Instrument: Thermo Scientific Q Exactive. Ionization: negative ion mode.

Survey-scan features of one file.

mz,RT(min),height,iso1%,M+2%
722.982,14.75,1.2e5,-,-
899.512,14.77,3.0e5,-,-
668.975,14.77,2.6e5,-,-
201.020,14.77,1.7e5,-,-
126.904,14.77,1.6e5,-,-
387.783,14.77,1.5e5,-,-
714.423,14.77,1.4e5,-,-
400.071,14.77,1.1e5,-,-
809.481,14.79,4.6e5,-,-
858.009,14.79,4.0e5,-,-
592.492,14.79,3.8e5,-,-
534.492,14.79,3.5e5,-,-
887.532,14.79,3.2e5,-,-
850.485,14.79,3.2e5,-,-
776.007,14.82,5.1e5,-,-
386.792,14.84,6.5e5,-,-
846.530,14.84,3.1e5,-,-
805.027,14.86,5.5e5,53,-
826.015,14.86,5.1e5,-,-
735.005,14.86,4.9e5,-,-
526.987,14.86,4.3e5,-,-
182.012,14.86,3.5e5,-,-
306.196,14.86,2.6e5,-,-
891.483,14.86,2.3e5,-,-
764.026,14.89,4.6e5,-,-
928.532,14.89,4.0e5,-,-
783.024,14.89,1.7e5,-,-
944.507,14.89,1.7e5,-,-
701.022,14.91,4.0e5,-,-
221.030,14.91,1.7e5,-,-
347.020,14.93,3.0e5,-,-
844.962,14.93,2.6e5,-,-
537.015,14.95,7.3e5,-,-
778.990,14.95,2.9e5,-,-
828.987,14.95,1.7e5,-,-
143.023,14.98,9.5e5,-,-
715.497,14.98,4.7e5,-,-
896.018,14.98,2.9e5,-,-
817.508,14.98,2.7e5,-,-
653.002,14.98,1.6e5,-,-
196.994,14.98,1.3e5,-,-
846.029,15.00,6.3e5,-,-
797.500,15.00,5.6e5,-,-
657.497,15.00,4.8e5,-,-
563.012,15.00,4.2e5,-,-
126.905,15.00,3.6e5,-,-
646.017,15.00,3.5e5,-,-
879.962,15.00,2.9e5,-,-
929.032,15.00,1.6e5,-,-
780.501,15.02,4.2e5,-,-
867.016,15.02,4.1e5,-,-
823.006,15.02,3.1e5,-,-
577.548,15.02,1.2e5,-,-
308.030,15.03,6.9e5,-,-
141.965,15.03,5.8e5,-,-
821.502,15.03,5.2e5,-,-
662.009,15.03,5.2e5,-,-
180.037,15.03,1.7e5,-,-
82.003,15.03,6.6e5,-,-
225.994,15.03,3.2e5,-,-
528.985,15.03,1.7e5,-,-
862.504,15.04,5.7e5,-,-
390.000,15.04,3.5e5,-,-
867.516,15.04,2.5e5,-,-
781.003,15.04,1.8e5,-,-
949.019,15.04,1.7e5,-,-
745.013,15.04,1.5e5,-,-
755.961,15.04,1.2e5,-,-
121.014,15.04,1.4e5,-,-
849.981,15.05,6.9e5,-,-
728.020,15.05,4.5e5,-,-
703.512,15.05,3.8e5,-,-
744.513,15.05,3.7e5,-,-
305.854,15.05,2.4e5,-,-
171.138,15.05,1.6e5,-,-
544.940,15.05,1.2e5,-,-
551.438,15.05,6.5e5,-,-
800.049,15.05,3.5e5,-,-
155.032,15.05,3.4e5,-,-
550.612,15.06,6.9e5,-,-
887.029,15.06,4.9e5,-,-
305.200,15.07,7.5e5,-,-
619.018,15.07,5.2e5,-,-
493.993,15.07,5.0e5,-,-
632.519,15.07,4.1e5,-,-
673.027,15.07,3.7e5,-,-
714.419,15.07,2.9e5,-,-
621.960,15.07,1.5e5,-,-
880.002,15.07,1.3e5,-,-
645.475,15.07,3.1e5,-,-
242.079,15.07,1.5e5,-,-
282.974,15.07,1.5e5,-,-
687.521,15.07,1.3e5,-,-
575.494,15.08,5.5e5,-,-
928.030,15.08,5.0e5,-,-
839.545,15.08,3.6e5,-,-
926.965,15.08,3.2e5,-,-
699.000,15.08,1.6e5,-,-
860.993,15.08,1.3e5,-,-
633.538,15.08,5.1e5,-,-
703.010,15.08,4.9e5,-,-
961.503,15.09,3.9e5,-,-
768.480,15.09,3.4e5,-,-
715.649,15.09,3.4e5,-,-
709.978,15.09,3.0e5,-,-
850.483,15.09,1.9e5,-,-
180.041,15.09,1.4e5,-,-
744.513,15.09,4.3e5,-,-
778.991,15.09,4.0e5,-,-
149.055,15.09,2.4e5,-,-
592.492,15.09,1.4e5,-,-
292.010,15.09,1.1e5,-,-
756.498,15.10,5.8e5,-,-
364.978,15.10,3.9e5,-,-
201.025,15.10,3.0e5,-,-
138.020,15.10,2.5e5,-,-
570.985,15.10,1.6e5,-,-
442.991,15.10,1.6e5,-,-
82.003,15.10,6.8e5,-,-
933.026,15.10,4.2e5,-,-
903.505,15.10,3.9e5,-,-
633.553,15.11,3.5e5,-,-
844.961,15.11,1.6e5,-,-
179.976,15.11,1.4e5,-,-
521.968,15.11,1.2e5,-,-
986.009,15.11,8.0e5,-,-
603.973,15.11,6.7e5,-,-
780.501,15.11,6.2e5,-,-
821.502,15.11,5.3e5,-,-
633.493,15.11,3.5e5,-,-
305.855,15.11,3.1e5,-,-
621.007,15.11,3.1e5,-,-
141.123,15.11,2.3e5,-,-
698.498,15.12,5.4e5,-,-
686.476,15.12,2.6e5,-,-
969.033,15.12,2.4e5,-,-
530.970,15.12,1.3e5,-,-
851.024,15.13,6.9e5,-,-
657.497,15.13,6.6e5,-,-
604.515,15.13,5.7e5,-,-
687.019,15.13,5.1e5,-,-
714.426,15.13,3.6e5,-,-
987.012,15.13,3.3e5,-,-
846.531,15.13,3.2e5,-,-
469.707,15.13,1.5e5,-,-
120.020,15.13,1.3e5,-,-
920.000,15.13,6.5e5,-,-
838.501,15.13,6.4e5,-,-
826.014,15.13,4.9e5,28,-
180.037,15.13,1.7e5,-,-
862.002,15.14,7.3e5,-,-
632.525,15.14,5.2e5,-,-
715.497,15.14,4.3e5,-,-
785.013,15.14,8.3e5,-,-
892.025,15.14,5.5e5,-,-
817.008,15.14,4.8e5,-,-
675.039,15.14,3.3e5,-,-
604.474,15.14,3.1e5,-,-
612.974,15.14,1.7e5,-,-
118.041,15.15,1.6e5,-,-
97.026,15.15,1.5e5,-,-
144.024,15.15,4.6e5,-,-
800.047,15.15,3.9e5,-,-
931.981,15.15,3.8e5,-,-
672.969,15.15,1.4e5,-,-
82.003,15.16,6.3e5,-,-
115.076,15.16,3.1e5,-,-
209.999,15.16,2.9e5,-,-
645.475,15.16,2.4e5,-,-
608.989,15.16,4.2e5,-,-
374.005,15.16,3.7e5,-,-
562.970,15.16,3.4e5,-,-
844.961,15.16,1.7e5,-,-
590.967,15.16,1.4e5,-,-
977.017,15.17,1.7e5,-,-
261.978,15.17,1.3e5,-,-
674.495,15.17,4.0e5,-,-
180.041,15.17,1.2e5,-,-
920.501,15.18,5.0e5,-,-
798.544,15.18,4.5e5,-,-
529.969,15.18,4.4e5,-,-
687.019,15.18,5.1e5,-,-
928.030,15.18,3.2e5,-,-
791.980,15.18,1.6e5,-,-
255.233,15.18,1.4e5,-,-
963.050,15.19,6.2e5,-,-
592.028,15.19,3.2e5,-,-
128.004,15.19,3.1e5,-,-
486.005,15.19,5.5e5,-,-
604.515,15.19,4.1e5,-,-
576.997,15.19,1.7e5,-,-
867.518,15.19,1.7e5,-,-
972.982,15.19,1.7e5,-,-
224.130,15.19,1.2e5,-,-
757.041,15.20,8.5e5,-,-
944.005,15.20,7.1e5,-,-
826.014,15.20,5.7e5,-,-
739.499,15.20,4.4e5,-,-
969.031,15.20,3.8e5,-,-
764.027,15.20,3.7e5,-,-
